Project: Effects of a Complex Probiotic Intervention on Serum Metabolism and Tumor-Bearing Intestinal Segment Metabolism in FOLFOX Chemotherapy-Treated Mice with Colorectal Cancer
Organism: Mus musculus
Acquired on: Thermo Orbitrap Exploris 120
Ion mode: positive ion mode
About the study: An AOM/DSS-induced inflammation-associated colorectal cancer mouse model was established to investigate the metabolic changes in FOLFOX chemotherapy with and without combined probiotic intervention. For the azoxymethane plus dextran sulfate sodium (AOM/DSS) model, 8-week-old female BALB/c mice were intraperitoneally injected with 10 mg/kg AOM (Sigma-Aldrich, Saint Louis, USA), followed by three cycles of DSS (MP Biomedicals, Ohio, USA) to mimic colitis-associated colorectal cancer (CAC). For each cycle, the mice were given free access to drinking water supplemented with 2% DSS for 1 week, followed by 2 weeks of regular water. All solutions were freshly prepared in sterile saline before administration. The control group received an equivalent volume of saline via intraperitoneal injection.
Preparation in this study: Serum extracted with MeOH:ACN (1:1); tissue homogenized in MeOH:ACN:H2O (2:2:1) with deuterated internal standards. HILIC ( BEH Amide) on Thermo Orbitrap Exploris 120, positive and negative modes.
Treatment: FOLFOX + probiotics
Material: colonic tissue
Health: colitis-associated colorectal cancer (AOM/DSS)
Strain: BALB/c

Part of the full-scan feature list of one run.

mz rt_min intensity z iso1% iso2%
281.095 0.82 3.5e5 - - -
146.060 0.82 3.4e5 - - -
744.497 0.82 3.2e5 - - -
497.279 0.82 3.1e5 - - -
802.594 0.82 2.7e5 1 45 -
173.071 0.83 1.9e6 1 12 -
110.071 0.83 8.4e5 - - -
444.332 0.83 4.3e5 - - -
868.642 0.83 3.8e5 1 71 -
416.388 0.83 2.1e5 - - -
88.112 0.85 2.0e6 - - -
189.066 0.85 7.1e5 - - -
440.300 0.85 4.2e5 - - -
118.086 0.85 3.8e5 - - -
191.081 0.85 3.2e5 - - -
294.119 0.85 2.5e5 - - -
344.212 0.85 2.3e5 - - -
414.285 0.85 2.1e5 - - -
452.221 0.85 2.0e5 - - -
149.071 0.86 5.3e5 - - -
842.628 0.86 5.0e5 - - -
212.164 0.86 3.3e5 - - -
388.269 0.86 3.3e5 - - -
81.045 0.86 2.6e5 - - -
248.124 0.86 2.5e5 - - -
482.404 0.86 2.3e5 - - -
299.089 0.86 2.3e5 - - -
171.055 0.86 2.1e5 - - -
846.540 0.86 1.9e5 - - -
517.330 0.86 1.9e5 - - -
108.055 0.87 2.9e6 - - -
346.331 0.87 2.6e6 1 22 -
180.088 0.87 2.2e6 1 7 -
367.172 0.87 2.8e5 - - -
129.102 0.87 2.7e5 - - -
513.318 0.87 2.1e5 - - -
426.148 0.87 2.0e5 - - -
806.511 0.87 1.8e5 - - -
286.310 0.88 1.0e6 1 20 -
235.119 0.88 6.9e5 - - -
428.373 0.88 5.1e5 1 38 -
428.337 0.88 2.3e5 - - -
303.166 0.88 2.2e5 - - -
302.305 0.89 2.0e6 1 21 -
326.088 0.89 8.1e5 1 18 -
260.160 0.89 7.9e5 - - -
226.159 0.89 6.3e5 - - -
132.102 0.89 5.4e5 - - -
97.076 0.89 5.3e5 - - -
167.081 0.89 3.8e5 - - -
332.317 0.89 3.1e5 - - -
705.590 0.89 2.2e5 - - -
104.070 0.89 2.1e5 - - -
333.069 0.89 1.8e5 - - -
214.253 0.90 6.7e5 - - -
90.055 0.90 4.6e5 - - -
183.061 0.90 4.2e5 - - -
319.227 0.90 2.8e5 - - -
284.295 0.90 2.6e5 - - -
843.631 0.90 2.3e5 1 52 -
162.077 0.90 1.9e5 - - -
262.139 0.91 8.0e5 - - -
300.290 0.91 6.1e5 - - -
292.263 0.91 5.6e5 - - -
272.295 0.91 4.4e5 - - -
215.102 0.91 4.3e5 - - -
256.069 0.91 4.0e5 - - -
377.230 0.91 2.9e5 - - -
282.279 0.91 2.7e5 - - -
301.216 0.91 1.8e5 - - -
201.087 0.92 2.4e6 1 9 -
485.287 0.92 2.2e6 1 25 5
240.095 0.92 5.1e5 - - -
316.284 0.92 4.6e5 - - -
371.229 0.92 4.2e5 - - -
313.155 0.92 4.1e5 - - -
273.090 0.92 3.5e5 - - -
356.104 0.92 3.1e5 - - -
169.061 0.92 2.9e5 - - -
86.096 0.92 2.6e5 - - -
258.279 0.92 2.5e5 - - -
100.112 0.92 1.9e5 - - -
335.221 0.94 1.3e6 1 20 -
467.277 0.94 1.1e6 1 26 -
317.211 0.94 1.1e6 1 20 -
137.046 0.94 9.8e5 - - -
288.155 0.94 8.1e5 1 18 -
507.269 0.94 7.0e5 1 27 -
523.243 0.94 5.3e5 1 25 -
86.060 0.94 4.7e5 - - -
341.073 0.94 4.1e5 - - -
175.086 0.94 3.7e5 - - -
449.266 0.94 3.3e5 - - -
530.345 0.94 2.7e5 - - -
391.188 0.94 1.8e5 - - -
170.092 0.95 1.1e6 - - -
88.076 0.95 3.7e5 - - -
313.274 0.95 2.9e5 - - -
158.012 0.95 2.1e5 - - -
423.214 0.96 1.3e6 1 23 -
432.420 0.96 3.8e5 1 35 -
446.399 0.96 3.2e5 - - -
271.140 0.96 2.3e5 - - -
407.240 0.97 2.1e6 1 22 -
70.029 0.97 1.1e6 - - -
140.118 0.97 5.3e5 - - -
122.081 0.97 4.9e5 - - -
393.225 0.97 4.4e5 1 27 -
248.124 0.97 3.2e5 - - -
72.081 0.97 2.3e5 - - -
340.107 0.97 1.9e5 - - -
186.221 0.98 2.4e6 1 12 -
128.143 0.98 4.0e5 - - -
305.085 0.98 3.8e5 - - -
104.992 0.98 2.8e5 - - -
168.025 0.98 2.0e5 - - -
151.061 0.99 2.5e6 1 6 -
283.103 0.99 1.3e6 1 13 -
181.028 0.99 1.0e6 - - -
321.059 0.99 7.7e5 1 12 -
119.081 0.99 6.2e5 - - -
167.048 0.99 2.8e5 - - -
107.967 0.99 2.4e5 - - -
200.996 0.99 2.2e5 - - -
355.248 0.99 2.2e5 - - -
123.941 0.99 1.9e5 - - -
165.051 1.00 1.8e6 - - -
244.129 1.00 1.6e6 1 11 -
140.002 1.00 9.2e5 - - -
74.060 1.00 7.2e5 - - -
158.165 1.00 6.1e5 - - -
188.201 1.00 5.6e5 - - -
87.055 1.00 5.2e5 - - -
199.001 1.00 4.6e5 - - -
129.066 1.00 4.2e5 - - -
334.155 1.00 3.7e5 - - -
409.199 1.00 3.6e5 - - -
126.102 1.00 3.2e5 - - -
88.050 1.00 3.0e5 - - -
113.046 1.00 2.9e5 - - -
184.003 1.00 2.8e5 - - -
112.050 1.00 2.4e5 - - -
272.160 1.01 7.8e5 - - -
150.112 1.01 7.7e5 - - -
202.216 1.02 1.8e5 - - -
232.129 1.03 2.2e6 1 9 -
254.111 1.03 5.4e5 - - -
729.594 1.03 1.9e5 - - -
120.102 1.03 1.8e5 - - -
307.075 1.05 6.5e5 1 19 -
270.085 1.05 6.2e5 - - -
375.130 1.05 4.8e5 1 18 -
334.274 1.05 4.3e5 - - -
305.153 1.05 3.1e5 - - -
124.024 1.05 2.9e5 - - -
350.211 1.05 2.6e5 - - -
416.301 1.06 1.0e6 1 24 -
184.064 1.06 9.2e5 - - -
262.140 1.06 8.1e5 - - -
162.066 1.06 5.6e5 - - -
398.290 1.06 4.8e5 - - -
239.102 1.06 4.1e5 - - -
175.050 1.06 3.4e5 - - -
174.066 1.06 3.3e5 - - -
97.040 1.06 3.3e5 - - -
300.253 1.06 2.9e5 - - -
731.608 1.06 2.7e5 - - -
163.050 1.06 2.1e5 - - -
162.055 1.06 1.9e5 - - -
130.159 1.07 2.7e6 1 8 -
331.205 1.07 1.7e6 1 17 -
177.066 1.07 7.0e5 - - -
161.071 1.07 3.2e5 - - -
96.922 1.07 3.1e5 - - -
156.984 1.07 2.6e5 - - -
112.896 1.07 2.6e5 - - -
165.066 1.07 2.5e5 - - -
326.215 1.07 2.5e5 - - -
80.948 1.07 2.1e5 - - -
126.066 1.07 1.9e5 - - -
285.098 1.08 2.2e5 - - -
79.230 1.09 4.4e5 - - -
468.405 1.09 3.8e5 1 31 -
718.022 1.09 3.8e5 - - -
242.054 1.09 2.1e5 - - -
733.996 1.10 7.8e5 - - -
741.098 1.10 7.6e5 - - -
731.999 1.10 7.6e5 - - -
735.993 1.10 6.5e5 - - -
743.095 1.10 5.3e5 - - -
79.008 1.10 5.2e5 - - -
79.452 1.10 4.7e5 - - -
204.097 1.10 4.7e5 - - -
737.990 1.10 4.3e5 - - -
235.108 1.10 4.1e5 - - -
125.071 1.10 3.8e5 - - -
716.025 1.10 3.6e5 - - -
730.002 1.10 3.3e5 - - -
260.053 1.10 3.3e5 - - -
720.019 1.10 3.2e5 - - -
